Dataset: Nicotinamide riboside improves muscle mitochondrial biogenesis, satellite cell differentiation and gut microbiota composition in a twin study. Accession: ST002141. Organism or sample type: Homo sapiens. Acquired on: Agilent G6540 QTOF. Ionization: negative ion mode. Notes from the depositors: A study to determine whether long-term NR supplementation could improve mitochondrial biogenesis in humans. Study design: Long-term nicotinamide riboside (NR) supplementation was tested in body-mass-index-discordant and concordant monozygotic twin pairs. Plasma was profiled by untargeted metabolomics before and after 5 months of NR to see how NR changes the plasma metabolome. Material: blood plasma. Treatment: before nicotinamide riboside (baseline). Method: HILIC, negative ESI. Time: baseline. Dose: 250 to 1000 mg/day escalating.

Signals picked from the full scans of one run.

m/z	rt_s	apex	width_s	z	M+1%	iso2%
615.000	706	1.3e3	50	-	-	-
416.998	706	1.8e3	29	-	-	-
378.999	707	1.4e3	9	-	-	-
322.998	709	1.4e3	6	-	-	-
415.001	709	1.7e3	7	-	-	-
450.992	709	1.4e3	10	-	-	-
350.992	710	2.0e3	54	-	-	-
420.997	710	1.7e3	24	-	-	-
434.991	710	1.3e3	6	-	-	-
512.998	711	1.3e3	45	-	-	-
340.994	712	1.3e3	7	-	-	-
574.997	713	1.4e3	67	-	-	-
659.000	713	1.3e3	43	-	-	-
426.988	713	1.3e3	20	-	-	-
472.999	714	1.4e3	33	-	-	-
314.990	714	1.6e3	35	-	-	-
468.996	715	1.5e3	7	-	-	-
341.000	716	1.7e3	15	-	-	-
581.000	716	1.5e3	10	-	-	-
490.997	717	1.5e3	26	-	-	-
394.991	717	1.4e3	23	-	-	-
434.996	717	1.3e3	29	-	-	-
386.992	717	1.3e3	23	-	-	-
518.998	717	1.4e3	14	-	-	-
382.997	717	1.3e3	53	-	-	-
404.996	718	1.5e3	46	-	-	-
450.992	719	1.4e3	17	-	-	-
486.995	719	1.3e3	21	-	-	-
392.993	719	1.6e3	5	-	-	-
460.995	719	1.4e3	28	-	-	-
616.994	719	1.3e3	6	-	-	-
631.000	720	1.4e3	33	-	-	-
262.994	720	1.6e3	10	-	-	-
470.994	720	1.4e3	76	-	-	-
372.998	720	1.4e3	31	-	-	-
344.989	720	1.4e3	17	-	-	-
582.997	720	1.3e3	24	-	-	-
316.991	720	1.3e3	29	-	-	-
322.994	721	1.5e3	43	-	-	-
468.991	721	1.4e3	4	-	-	-
448.994	721	1.3e3	9	-	-	-
259.000	722	1.4e3	35	-	-	-
522.999	723	1.5e3	43	-	-	-
500.994	724	1.4e3	18	-	-	-
400.992	725	1.8e3	21	-	-	-
384.992	725	1.5e3	27	-	-	-
474.995	725	1.4e3	36	-	-	-
484.997	725	1.3e3	10	-	-	-
344.984	725	1.6e3	4	-	-	-
458.993	727	1.6e3	18	-	-	-
502.998	727	1.6e3	23	-	-	-
348.995	727	1.5e3	30	-	-	-
546.999	727	1.4e3	83	-	-	-
318.988	727	1.7e3	22	-	-	-
380.995	727	1.6e3	22	-	-	-
428.994	727	1.3e3	52	-	-	-
490.996	727	1.3e3	11	-	-	-
456.995	728	1.4e3	83	-	-	-
528.998	728	1.4e3	50	-	-	-
228.990	728	1.3e3	5	-	-	-
324.994	730	1.6e3	35	-	-	-
440.996	731	1.6e3	34	-	-	-
580.999	731	1.5e3	18	-	-	-
542.998	731	1.3e3	20	-	-	-
534.997	733	1.6e3	72	-	-	-
294.983	733	1.5e3	4	-	-	-
350.995	733	1.7e3	8	-	-	-
226.994	735	1.7e3	10	-	-	-
418.998	735	1.3e3	5	-	-	-
532.998	736	1.3e3	14	-	-	-
334.993	736	1.4e3	23	-	-	-
291.004	736	1.3e3	7	-	-	-
620.999	738	1.3e3	42	-	-	-
472.994	739	1.5e3	15	-	-	-
440.993	741	1.6e3	11	-	-	-
368.989	741	1.4e3	21	-	-	-
647.004	742	1.4e3	9	-	-	-
422.996	744	1.3e3	9	-	-	-
583.001	744	1.3e3	8	-	-	-
418.993	745	1.6e3	46	-	-	-
